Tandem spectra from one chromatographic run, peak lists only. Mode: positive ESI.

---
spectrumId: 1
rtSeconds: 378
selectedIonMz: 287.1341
m_z: [99.0109,101.0875,108.0522,111.0462,115.0536,117.0544,120.0410,122.0618,123.0498,128.0648,131.0619,134.0543,140.0454,155.0556,168.0643,182.0854,212.0598,222.1088,234.0839,251.1126,267.1196,268.1002,269.1288,270.1292,271.1275,278.1267,285.1018,287.1345]
y: [0.029,0.026,0.036,0.028,0.054,0.049,0.027,0.033,0.029,0.030,0.072,0.047,0.038,0.027,0.038,0.027,0.028,0.035,0.033,0.055,0.046,0.036,1.000,0.227,0.073,0.032,0.050,0.375]

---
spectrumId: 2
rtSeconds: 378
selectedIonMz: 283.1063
m_z: [95.0430,98.0600,103.0553,104.0616,107.0556,108.0868,109.0740,110.0200,113.0227,118.0317,119.0667,127.0544,129.0769,130.0605,151.1113,164.0445,165.0531,249.1293,250.0228,252.0381,257.0825,264.0690,264.1596,265.1010,266.0933,267.1104,280.9845,281.1282]
y: [0.331,0.300,0.600,0.423,0.208,0.400,0.431,0.515,0.562,0.308,0.492,0.254,0.261,0.823,0.354,0.308,0.215,0.238,0.254,0.215,0.485,0.231,0.261,0.954,0.731,0.823,0.254,1.000]

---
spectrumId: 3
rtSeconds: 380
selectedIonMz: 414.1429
m_z: [96.0789,99.0427,121.0485,133.0981,147.0993,249.0730,264.0896,265.0876,282.1022,283.0991,284.0999,330.0953,396.1342,397.1490,398.1669,412.1311]
y: [0.028,0.035,0.070,0.021,0.031,0.030,0.628,0.127,1.000,0.119,0.067,0.055,0.107,0.035,0.028,0.049]

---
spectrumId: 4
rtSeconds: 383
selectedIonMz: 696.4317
m_z: [153.1390,181.1364,227.1482,228.1512,453.2708,454.2732,455.2740]
y: [0.109,0.147,0.255,0.038,1.000,0.374,0.059]

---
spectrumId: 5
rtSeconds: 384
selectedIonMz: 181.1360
m_z: [80.0467,91.0534,93.0599,94.0703,97.0657,98.0000,99.0368,101.0572,102.0436,103.0513,104.0621,106.0670,108.0738,109.0911,110.0885,111.0961,113.0634,115.0428,119.0650,121.0627,122.0652,123.1268,124.1070,126.0620,126.1530,127.0444,137.1017,166.0495]
y: [0.088,0.279,0.129,0.055,0.082,0.081,0.175,0.065,0.183,1.000,0.073,0.065,0.131,0.195,0.061,0.061,0.205,0.075,0.076,0.837,0.085,0.078,0.099,0.082,0.055,0.189,0.064,0.070]

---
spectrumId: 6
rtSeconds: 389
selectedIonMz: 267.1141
m_z: [86.0907,87.0932,94.0761,97.0150,98.0610,102.0448,103.0451,104.0461,108.0799,111.0752,115.0519,116.0550,118.0578,119.0784,120.0490,126.0903,127.0611,130.0637,144.0836,146.0586,188.0787,189.0513,227.1370,237.1535,250.0977,253.0888,265.1093,267.1178]
y: [0.165,0.179,0.154,0.186,0.200,0.133,0.189,0.186,0.137,0.119,1.000,0.123,0.214,0.133,0.249,0.168,0.189,0.116,0.179,0.123,0.211,0.119,0.126,0.119,0.221,0.168,0.221,0.877]

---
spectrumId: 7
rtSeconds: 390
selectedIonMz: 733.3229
m_z: [281.0626,284.0933,299.0718,300.0770,322.0809,341.0617,348.0824,363.1009,364.0890,365.0957,366.1149,408.1129,463.1381,489.1773,504.1590,505.1860,506.1806,507.1861,508.1870,509.1806,524.1916,525.1985,526.2032,527.1917,530.1987,531.2037,548.2141,549.2108]
y: [0.049,0.029,0.101,0.032,0.090,0.033,0.025,0.036,0.033,0.054,0.035,0.035,0.044,0.045,0.024,0.057,1.000,0.654,0.218,0.046,0.267,0.103,0.026,0.022,0.026,0.031,0.167,0.057]

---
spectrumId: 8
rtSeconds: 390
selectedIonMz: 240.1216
m_z: [92.0498,95.0126,103.0509,104.0520,105.0254,106.0404,108.0464,111.0553,112.0184,114.0382,115.1048,116.0511,119.0633,120.0767,123.0079,127.0523,128.0488,129.0448,130.0618,145.0636,146.0571,153.0614,154.0664,155.0642,156.0635,170.0707,181.0754,182.0742]
y: [0.033,0.041,0.050,0.036,0.039,0.068,0.036,0.060,0.035,0.039,0.035,0.056,0.035,0.052,0.043,0.218,0.354,0.059,0.099,0.203,0.060,0.064,1.000,0.442,0.109,0.035,0.516,0.093]

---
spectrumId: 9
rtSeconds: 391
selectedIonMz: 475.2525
m_z: [91.0473,99.0086,103.0497,108.0726,120.0776,124.1153,130.0411,133.0643,134.0548,149.0951,249.1264,257.1700,290.1490,291.1312,292.1096,299.0596,330.1523,344.1512,361.1252,382.0846,395.1592,399.1378,401.1285,413.0671,423.4739,437.1935,456.1282,473.1947]
y: [0.865,0.152,0.353,0.135,0.753,0.135,0.332,0.149,0.178,0.172,1.000,0.138,0.212,0.149,0.181,0.140,0.160,0.175,0.252,0.155,0.172,0.152,0.143,0.298,0.132,0.146,0.149,0.330]

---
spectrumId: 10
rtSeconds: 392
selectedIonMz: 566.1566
m_z: [256.1080,265.0261,275.0494,284.1299,294.0578,304.0798,319.0988,323.1500,338.0857,339.1582,340.1131,341.0396,341.1450,342.1394,343.2008,361.1308,394.0839,400.1422,402.1290,412.1150,413.0928,430.1107,436.2178,439.1537,487.1684,502.2149,532.1342,546.2265]
y: [0.253,0.237,0.295,1.000,0.218,0.234,0.185,0.266,0.230,0.179,0.428,0.218,0.234,0.263,0.224,0.166,0.279,0.162,0.244,0.331,0.282,0.224,0.172,0.214,0.185,0.162,0.166,0.230]

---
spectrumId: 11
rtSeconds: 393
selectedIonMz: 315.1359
m_z: [93.0546,97.0566,102.0761,105.0671,109.0626,123.0590,126.0479,130.0621,132.0427,155.1169,174.0817,253.0886,261.9474,268.1174,269.0956,270.1311,271.1202,279.0965,280.1109,285.0341,295.1425,297.1275,298.1190,299.1093,300.0772,300.2164,313.1607,315.1370]
y: [0.023,0.024,0.025,0.044,0.037,0.024,0.025,0.023,0.021,0.022,0.024,0.050,0.023,0.033,0.024,0.057,0.024,0.025,0.028,0.023,0.022,0.046,0.240,0.034,0.033,0.026,0.068,1.000]

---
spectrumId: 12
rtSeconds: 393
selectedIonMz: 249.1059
m_z: [90.0327,91.0496,98.0898,101.0124,102.0284,103.0521,105.0687,107.0560,108.0540,109.0946,112.0372,113.0733,115.0605,116.0574,118.0628,119.0623,120.0801,121.0295,122.0441,123.0745,125.0908,128.0308,130.0427,134.0688,142.0546,156.0776,158.0804,233.0670]
y: [0.215,0.767,0.239,0.344,0.178,1.000,0.558,0.282,0.245,0.294,0.166,0.288,0.460,0.288,0.190,0.301,0.816,0.344,0.160,0.258,0.288,0.215,0.233,0.239,0.190,0.258,0.203,0.172]

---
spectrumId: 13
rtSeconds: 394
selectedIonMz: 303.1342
m_z: [94.0592,97.0564,106.0714,107.0531,108.0709,113.0683,115.0547,124.0742,125.0740,134.0605,135.0595,140.0806,152.0656,167.0624,256.1267,267.1350,283.1064,284.1115,285.1162,286.1334,301.1273,303.1361]
y: [0.036,0.023,0.047,0.120,0.029,0.021,0.026,0.144,0.032,0.530,0.057,0.025,0.174,0.042,0.020,0.021,1.000,0.343,0.286,0.036,0.130,0.437]

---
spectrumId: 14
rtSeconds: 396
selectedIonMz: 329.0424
m_z: [104.0445,108.0809,111.0408,122.0703,252.9896,264.0480,268.9841,271.0802,280.0772,280.9866,281.9928,282.9786,294.1328,294.9849,296.0062,296.1419,297.0173,298.0193,299.0306,305.1262,309.0847,311.0379,313.0369,313.1206,314.0241,315.0199,327.1545,329.0470]
y: [0.068,0.036,0.077,0.037,0.054,0.044,0.053,0.049,0.038,0.744,0.242,0.112,0.095,0.055,0.596,0.052,0.287,0.056,0.042,0.057,0.058,0.225,0.054,0.129,0.869,0.232,0.120,1.000]

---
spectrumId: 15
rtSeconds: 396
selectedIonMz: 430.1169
m_z: [97.0051,108.0426,110.0641,113.0673,121.0666,135.0899,215.0182,254.1294,282.1236,283.1623,293.0974,297.0978,299.0917,300.1278,301.1338,333.0916,366.1413,394.1242,395.1682,398.1487,410.1419,411.1281,412.1697,413.1837,414.1818,418.2181,427.1248,428.1707]
y: [0.276,0.288,0.353,0.327,0.288,0.288,0.308,0.340,0.789,0.295,0.288,0.295,0.340,1.000,0.442,0.365,0.506,0.372,0.417,0.295,0.288,0.744,0.500,0.801,0.667,0.314,0.372,0.647]

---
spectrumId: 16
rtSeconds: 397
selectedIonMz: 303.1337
m_z: [96.0768,106.0639,107.0530,110.0577,123.0651,124.0733,134.0587,135.0620,140.0662,152.0724,169.0971,283.1072,284.1091,285.1209,286.1235,303.1350]
y: [0.049,0.131,0.091,0.028,0.040,0.151,1.000,0.083,0.042,0.258,0.027,0.156,0.062,0.186,0.030,0.296]

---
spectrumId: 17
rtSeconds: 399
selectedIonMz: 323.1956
m_z: [100.0290,106.0686,108.0638,110.0474,112.0748,113.0049,113.9669,119.0572,120.0680,123.0771,135.0889,147.0934,176.1581,259.0943,264.1387,280.9858,281.0995,282.1291,289.0977,291.0934,292.1100,293.1228,303.1173,304.1172,305.1053,307.1610,321.1362,321.2171]
y: [0.175,0.118,0.166,0.120,0.211,0.120,0.109,0.116,0.132,0.577,0.109,0.702,0.109,0.134,0.111,0.120,0.114,0.173,0.311,0.157,0.118,1.000,0.159,0.136,0.280,0.236,0.566,0.268]

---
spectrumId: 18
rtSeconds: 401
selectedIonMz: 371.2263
m_z: [104.0578,105.0637,108.0738,114.0597,121.0295,130.0620,132.0485,133.0599,252.1104,273.1078,295.2534,297.0725,307.1731,309.1131,310.9897,320.1817,321.2496,325.1025,335.0620,342.1883,343.1815,351.1586,352.1017,353.1606,354.2339,355.0137,355.1451,369.1797]
y: [0.280,0.317,0.671,0.379,0.311,0.354,0.286,0.298,0.329,0.323,0.304,0.329,0.273,0.292,0.286,0.280,0.311,0.360,0.280,0.273,0.317,0.696,0.975,0.975,0.559,0.366,0.671,1.000]

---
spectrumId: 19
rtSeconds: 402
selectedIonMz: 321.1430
m_z: [95.0540,108.0682,111.0687,116.0550,120.0771,121.0827,123.0776,130.0613,131.0745,132.0675,145.0852,147.0926,148.0951,159.1085,253.0708,261.0480,263.1433,273.9243,275.1113,280.1075,286.1306,290.0691,295.1574,303.1130,304.1115,305.1397,319.1175,321.1385]
y: [0.058,0.056,0.041,0.046,0.094,0.050,0.235,0.060,0.094,0.293,0.047,1.000,0.166,0.041,0.040,0.040,0.057,0.058,0.061,0.048,0.040,0.082,0.042,0.055,0.103,0.098,0.130,0.344]

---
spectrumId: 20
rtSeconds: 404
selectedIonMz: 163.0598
m_z: [91.0192,95.0295,105.0117,105.0709,106.0663,120.0402,131.0793]
y: [0.176,0.275,0.153,1.000,0.817,0.313,0.267]

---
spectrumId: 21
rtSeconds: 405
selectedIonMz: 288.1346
m_z: [94.0442,97.0608,99.0882,103.0517,104.0536,105.0805,107.0462,108.0836,109.0464,111.0476,113.0693,115.0534,116.0518,117.0598,125.0842,129.0700,130.0632,131.0662,132.0363,132.0944,160.0758,268.1290,269.1048,270.1047,271.1225,272.1196,286.1924,288.1331]
y: [0.035,0.056,0.105,0.223,0.073,0.032,0.030,0.034,0.058,0.048,0.029,0.078,0.037,0.051,0.032,0.028,1.000,0.211,0.028,0.041,0.029,0.055,0.067,0.074,0.029,0.084,0.054,0.072]

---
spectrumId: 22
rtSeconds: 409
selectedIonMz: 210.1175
m_z: [89.0337,91.0501,92.0543,95.0458,98.0537,103.0490,107.0487,108.0547,109.0850,115.0529,116.0503,119.0485,120.0457,121.0358,122.0742,135.0773,137.0998,140.0479,151.0761,152.0827]
y: [0.042,1.000,0.114,0.125,0.044,0.037,0.250,0.062,0.039,0.087,0.024,0.532,0.026,0.031,0.021,0.023,0.037,0.025,0.781,0.049]

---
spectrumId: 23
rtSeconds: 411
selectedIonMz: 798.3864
m_z: [120.0793,261.1234,262.1258,263.1314,521.2388,522.2415,523.2449]
y: [0.069,1.000,0.262,0.031,0.278,0.181,0.035]

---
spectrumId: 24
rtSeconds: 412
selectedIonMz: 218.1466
m_z: [94.0343,96.0519,106.0388,107.0455,108.0439,109.0493,123.0652,133.0488,134.0457,135.0542,150.0779,151.0800,162.0828]
y: [0.021,0.087,0.061,0.037,0.431,0.136,0.244,0.101,0.023,0.032,1.000,0.072,0.040]

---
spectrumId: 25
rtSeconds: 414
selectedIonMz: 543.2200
m_z: [105.0569,121.0751,148.9330,261.1169,262.1124,263.0669,283.1039,284.0152,284.1873,285.0986,285.1553,286.1827,302.1493,306.1733,307.1729,327.1395,337.1342,347.0643,356.0821,361.0539,369.2150,372.1425,468.2763,507.1143,525.1617,526.1678,540.1867,541.2282]
y: [0.027,0.038,0.031,0.071,0.077,0.029,1.000,0.038,0.148,0.037,0.028,0.029,0.028,0.117,0.045,0.046,0.033,0.028,0.034,0.031,0.042,0.030,0.029,0.041,0.031,0.047,0.028,0.042]

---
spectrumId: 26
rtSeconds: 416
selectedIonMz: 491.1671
m_z: [111.0248,112.0244,389.1112,455.1453,473.1554,474.1570,475.1592,476.1543,491.1642]
y: [0.293,0.031,0.023,0.064,1.000,0.253,0.114,0.021,0.326]

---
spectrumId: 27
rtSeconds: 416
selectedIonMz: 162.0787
m_z: [89.0325,91.0447,94.0243,95.0328,96.0392,101.0298,102.0289,103.0529,105.0627,108.0416,110.0244,112.0364,117.0523,118.0442,120.0434,121.0490,122.0527,128.0555,129.0349,131.0558,134.0541,136.0706,146.0645,149.0441]
y: [0.067,0.078,0.141,1.000,0.262,0.067,0.081,0.152,0.114,0.300,0.051,0.110,0.164,0.107,0.240,0.424,0.139,0.042,0.081,0.023,0.076,0.072,0.070,0.049]

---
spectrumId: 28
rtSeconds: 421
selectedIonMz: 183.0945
m_z: [90.0375,109.0991,113.0417,114.0434,115.0527,116.0559,117.0526,140.0496,141.0615,154.0694,183.0930]
y: [0.021,0.027,0.042,0.034,1.000,0.125,0.034,0.073,0.067,0.026,0.107]

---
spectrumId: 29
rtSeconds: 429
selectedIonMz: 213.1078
m_z: [113.0372,115.0534,116.0557,140.0490,141.0564,167.0652,168.0723,195.0947]
y: [0.039,1.000,0.113,0.168,0.044,0.038,0.021,0.056]

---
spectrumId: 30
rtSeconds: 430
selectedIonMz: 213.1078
m_z: [113.0391,115.0532,116.0561,140.0495,141.0582,142.0666,167.0688,195.0956]
y: [0.024,1.000,0.116,0.163,0.046,0.025,0.035,0.050]

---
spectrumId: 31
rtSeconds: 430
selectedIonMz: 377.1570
m_z: [216.0868,270.0945,317.1324,345.1306,346.1308,347.1499,361.1445,361.2547,375.1654,377.1571]
y: [0.043,0.017,0.023,0.713,0.080,0.017,0.015,0.015,0.016,1.000]

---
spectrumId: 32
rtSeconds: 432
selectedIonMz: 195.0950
m_z: [91.0501,95.0620,96.0513,97.0228,98.0555,99.0354,103.0521,105.0668,107.0674,108.0869,109.0671,113.0541,115.0520,116.0519,117.0511,120.0730,123.0138,123.0778,124.1149,125.0668,127.1028,128.0649,131.0883,134.0836,135.0947,140.0551,155.0661,180.0068]
y: [0.441,0.151,0.111,0.315,0.076,0.085,0.166,0.338,0.360,0.087,0.138,0.081,1.000,0.100,0.159,0.078,0.107,0.314,0.096,0.168,0.102,0.151,0.081,0.094,0.159,0.122,0.087,0.083]

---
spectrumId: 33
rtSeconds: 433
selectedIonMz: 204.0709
m_z: [91.0518,101.0465,103.0498,104.0473,105.0568,106.0623,107.0574,113.0309,114.0741,115.0547,118.0388,120.0559,120.9936,121.0691,123.1085,124.0619,125.0652,128.0627,129.0509,130.0638,131.0645,132.1464,134.0653,143.0722,144.9308,160.1004,175.0838,186.0820]
y: [0.348,0.185,0.801,0.315,0.591,0.427,0.286,0.120,0.196,0.145,0.279,0.127,0.083,1.000,0.091,0.145,0.159,0.290,0.098,0.623,0.123,0.072,0.120,0.083,0.072,0.130,0.123,0.156]

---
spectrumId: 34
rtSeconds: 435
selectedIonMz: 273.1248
m_z: [94.0237,95.0087,97.0570,100.0675,102.0385,103.0523,104.0795,106.0595,107.0485,108.0465,118.0616,125.0560,130.0744,131.0684,132.0957,139.1086,140.1061,147.0554,150.0952,154.0713,165.0642,220.9010,253.1106,256.1240,256.9606,257.1362,258.1390,271.1184]
y: [0.365,0.317,0.394,0.414,0.385,0.385,0.279,0.385,1.000,0.490,0.442,0.250,0.837,0.558,0.414,0.394,0.337,0.346,0.279,0.404,0.414,0.202,0.317,0.231,0.337,0.779,0.260,0.846]

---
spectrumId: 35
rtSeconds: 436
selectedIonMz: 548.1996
m_z: [105.0707,120.0704,261.1220,272.9183,273.0516,273.1185,274.0578,280.1149,283.0982,284.1042,285.1230,287.0520,287.1505,288.0897,289.1161,290.1164,291.2620,312.1183,315.0369,324.1491,329.1030,333.0465,356.0617,419.2478,450.0323,530.2585,545.1780,546.2282]
y: [0.269,0.531,0.853,0.299,0.232,0.247,0.247,0.760,0.299,0.542,0.266,0.225,0.288,0.587,1.000,0.266,0.229,0.299,0.244,0.221,0.229,0.306,0.292,0.568,0.262,0.583,0.354,0.347]

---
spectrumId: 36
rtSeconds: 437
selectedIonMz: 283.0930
m_z: [94.0345,95.0502,97.0241,105.0630,106.0374,107.0533,108.0438,109.0456,109.0991,111.0220,112.0660,113.1014,115.0506,118.0528,121.0619,122.0673,123.0608,124.0835,130.0590,152.1374,198.0570,263.0942,264.0953,265.0937,266.1085,267.1175,280.9341,281.1249]
y: [0.034,0.052,0.035,0.034,0.050,0.079,0.068,0.041,0.034,0.043,0.044,0.097,0.041,0.051,0.034,0.089,0.147,0.037,0.107,0.037,0.049,0.228,0.263,0.098,0.041,0.170,0.035,1.000]

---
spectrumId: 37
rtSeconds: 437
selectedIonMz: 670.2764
m_z: [253.0714,261.1262,279.1040,280.1042,281.1364,282.1338,302.0347,305.1094,315.0507,316.0549,317.0736,320.0812,321.1296,335.0915,355.2029,363.0461,396.1599,408.0857,408.6596,410.1264,411.1573,412.1422,413.1581,413.6735,414.0212,430.6559,436.1452,583.3533]
y: [0.091,0.379,0.107,1.000,0.158,0.120,0.091,0.120,0.112,0.095,0.130,0.105,0.146,0.197,0.097,0.099,0.093,0.118,0.103,0.118,0.093,0.239,0.213,0.138,0.124,0.101,0.087,0.097]

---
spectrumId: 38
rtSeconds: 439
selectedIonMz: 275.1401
m_z: [81.0259,91.0480,94.0533,103.0499,104.0505,105.0670,107.0517,109.0457,116.0581,117.0738,118.0334,120.0736,121.0650,132.0646,133.0626,146.0649,147.0603,164.0876,167.0819,171.0633,231.1272,256.1483,257.1161,258.0870,259.1281,260.1292,273.1407,275.1377]
y: [0.037,0.032,0.031,0.069,0.070,0.068,0.069,0.030,0.057,0.056,0.035,0.071,0.035,0.059,0.033,0.029,0.037,0.037,0.028,0.032,0.032,0.036,0.137,0.048,0.063,0.065,0.120,1.000]

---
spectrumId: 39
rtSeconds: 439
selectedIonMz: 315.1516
m_z: [103.0531,121.0646,283.1081,284.1113,298.1170]
y: [0.028,0.023,1.000,0.206,0.020]

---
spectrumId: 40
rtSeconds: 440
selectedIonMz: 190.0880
m_z: [90.0463,91.0537,92.0552,99.0021,102.0511,103.0433,104.0706,105.0777,107.0543,113.0512,115.0510,116.0499,116.8980,117.0506,118.0565,126.0398,142.0359,142.1041,143.0757,144.0516,144.1195,145.0370,149.1093,159.0918,160.1066,163.0533,175.0518,188.1305]
y: [0.467,0.708,0.314,0.321,0.255,0.409,0.263,0.336,0.584,0.358,1.000,0.431,0.321,0.774,0.657,0.255,0.270,0.321,0.737,0.270,0.248,0.292,0.314,0.350,0.212,0.270,0.365,0.255]

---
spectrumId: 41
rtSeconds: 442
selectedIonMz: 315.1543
m_z: [103.0508,121.0621,135.0880,283.1079,284.1078,285.1149]
y: [0.054,0.028,0.025,1.000,0.185,0.026]

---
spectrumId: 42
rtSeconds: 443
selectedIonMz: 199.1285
m_z: [91.0492,93.0611,95.0821,97.0636,102.0468,103.0533,104.0479,105.0529,107.0553,108.0522,111.0445,112.0755,113.9647,115.0488,116.0567,117.0556,118.0648,119.0705,121.0597,123.0842,125.0691,126.9477,127.0645,130.0585,137.0989,139.1064,155.0849,197.1198]
y: [0.495,0.086,0.074,0.102,0.118,1.000,0.671,0.195,0.227,0.077,0.135,0.074,0.074,0.202,0.115,0.787,0.276,0.134,0.081,0.089,0.095,0.079,0.118,0.181,0.092,0.086,0.105,0.155]

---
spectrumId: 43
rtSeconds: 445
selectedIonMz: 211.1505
m_z: [94.0618,97.0612,98.0552,99.0826,107.0705,108.0783,109.0127,109.0843,110.0809,112.0346,114.0907,115.0542,125.0667,126.0428,127.0847,137.0770,138.1263,139.1321,140.0533,153.0663,154.0745,155.1618,164.0691,166.1253,183.1500,184.1422,195.0822,211.1467]
y: [0.036,0.045,0.381,0.053,0.063,0.043,0.064,0.088,0.077,0.075,1.000,0.202,0.059,0.031,0.107,0.032,0.253,0.035,0.062,0.057,0.154,0.055,0.025,0.025,0.153,0.032,0.025,0.171]

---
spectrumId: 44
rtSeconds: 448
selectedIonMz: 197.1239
m_z: [91.0517,94.0579,95.0852,97.0264,99.0399,102.0443,103.0511,104.0477,105.0596,106.0681,107.0552,108.0606,109.0677,111.0389,113.0613,115.0520,117.0575,118.0610,121.0733,122.0721,123.0848,125.0689,127.0680,130.0624,132.0784,135.0529,137.1032,149.0961]
y: [0.406,0.257,0.140,0.304,0.233,0.163,1.000,0.740,0.282,0.118,0.766,0.274,0.352,0.138,0.189,0.113,0.632,0.563,0.574,0.189,0.180,0.138,0.149,0.254,0.178,0.200,0.411,0.222]

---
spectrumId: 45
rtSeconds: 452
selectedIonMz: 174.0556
m_z: [89.0328,89.9375,103.0536,104.0690,109.0926,114.0221,116.0351,128.0563,130.0618,145.9525]
y: [0.127,0.357,1.000,0.087,0.246,0.357,0.325,0.373,0.690,0.048]

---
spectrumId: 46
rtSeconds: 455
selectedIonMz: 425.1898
m_z: [101.0085,105.0727,107.0798,119.0466,122.0556,156.1216,179.1221,265.0988,272.1374,275.1128,281.0607,293.1404,295.1204,305.1052,316.1164,319.1030,325.0995,343.2056,346.0377,361.1596,389.1476,391.1279,392.2315,406.1582,407.1295,408.2404,409.1407,423.1683]
y: [0.346,0.569,0.228,0.270,0.237,0.228,0.247,0.318,0.308,0.242,0.242,0.289,1.000,0.270,0.332,0.275,0.270,0.242,0.559,0.308,0.256,0.337,0.237,0.275,0.474,0.356,0.284,0.749]

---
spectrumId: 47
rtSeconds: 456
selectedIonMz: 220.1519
m_z: [91.0516,93.0597,95.0582,98.0584,102.0527,103.0506,105.0621,106.0601,107.0615,108.0633,115.0526,116.0608,117.0624,118.0619,120.0661,121.0684,125.0660,129.0670,130.0668,135.0906,136.0925,141.0650,145.1074,150.0728,157.1092]
y: [0.048,0.039,0.049,0.061,0.022,0.055,0.082,0.034,0.348,0.044,0.042,0.027,0.026,0.022,0.087,0.059,0.059,0.042,0.043,1.000,0.108,0.026,0.024,0.023,0.027]

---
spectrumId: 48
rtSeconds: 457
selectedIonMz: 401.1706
m_z: [95.0512,97.0644,110.0596,111.0247,130.0280,130.0972,132.0710,143.0775,154.0569,261.0831,262.0745,263.0971,265.9923,282.1270,301.1175,315.0766,321.0925,323.1438,328.1216,343.1266,344.1230,377.1048,383.1060,384.1602,385.2220,399.1904,399.3679,401.1717]
y: [0.013,0.016,0.016,0.015,0.014,0.015,0.018,0.014,0.018,0.014,0.015,0.017,0.015,0.033,0.022,0.019,0.018,0.015,0.020,0.051,0.022,0.014,0.030,0.016,0.015,0.033,0.015,1.000]

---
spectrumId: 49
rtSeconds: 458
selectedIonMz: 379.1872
m_z: [104.0123,114.0527,147.0855,149.0744,249.1378,256.0861,261.1195,271.0924,272.0938,286.0939,287.0761,299.0809,300.0722,301.1573,314.1125,315.1092,317.1040,340.1209,344.1635,345.0853,359.1093,359.2510,360.1489,361.1814,362.1726,363.0990,364.1076,377.1397]
y: [0.050,0.055,0.072,0.097,0.054,0.050,0.088,0.069,0.048,0.049,0.149,0.118,0.060,0.058,0.079,0.067,0.048,0.050,0.060,0.072,0.207,0.048,0.118,1.000,0.201,0.884,0.089,0.268]

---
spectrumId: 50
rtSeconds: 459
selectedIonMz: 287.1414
m_z: [91.0521,96.0796,100.0728,103.0525,104.0533,105.0680,106.0671,107.0602,109.0701,110.0772,115.0545,117.0608,118.0638,124.0755,134.0598,135.0639,151.0887,152.0700,153.0798,257.1077,266.7037,267.1049,268.1227,269.1179,270.1156,271.1176,285.1746,287.1401]
y: [0.107,0.030,0.045,0.038,0.038,0.047,0.349,0.034,0.041,0.050,0.034,0.050,0.035,0.112,0.776,0.081,0.043,0.271,0.042,0.030,0.031,0.100,0.077,0.078,0.120,0.044,0.339,1.000]

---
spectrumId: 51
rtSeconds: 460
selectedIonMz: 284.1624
m_z: [97.0648,100.0234,103.0527,104.0537,105.0684,106.0730,108.0640,115.0522,117.0600,118.0550,120.0739,124.0704,131.0669,132.0614,134.0611,135.1009,147.0463,148.0677,152.0695,169.1091,251.1511,253.1350,264.1046,266.1141,267.1121,268.1086,269.0721,282.1154]
y: [0.034,0.030,0.311,0.073,1.000,0.123,0.030,0.045,0.036,0.032,0.038,0.039,0.047,0.047,0.235,0.061,0.034,0.045,0.058,0.035,0.031,0.031,0.038,0.067,0.430,0.157,0.033,0.041]

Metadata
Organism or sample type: Streptomyces
Acquired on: micrOTOF-Q II
This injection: method: C18 reverse phase, ESI positive, micrOTOF-Q II; setting: deep sea; medium: A1 liquid medium; extract: ethyl acetate; material: bacterial culture extract; insecticidal activity class: C
Data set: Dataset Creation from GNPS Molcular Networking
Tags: Marine, Bacteria
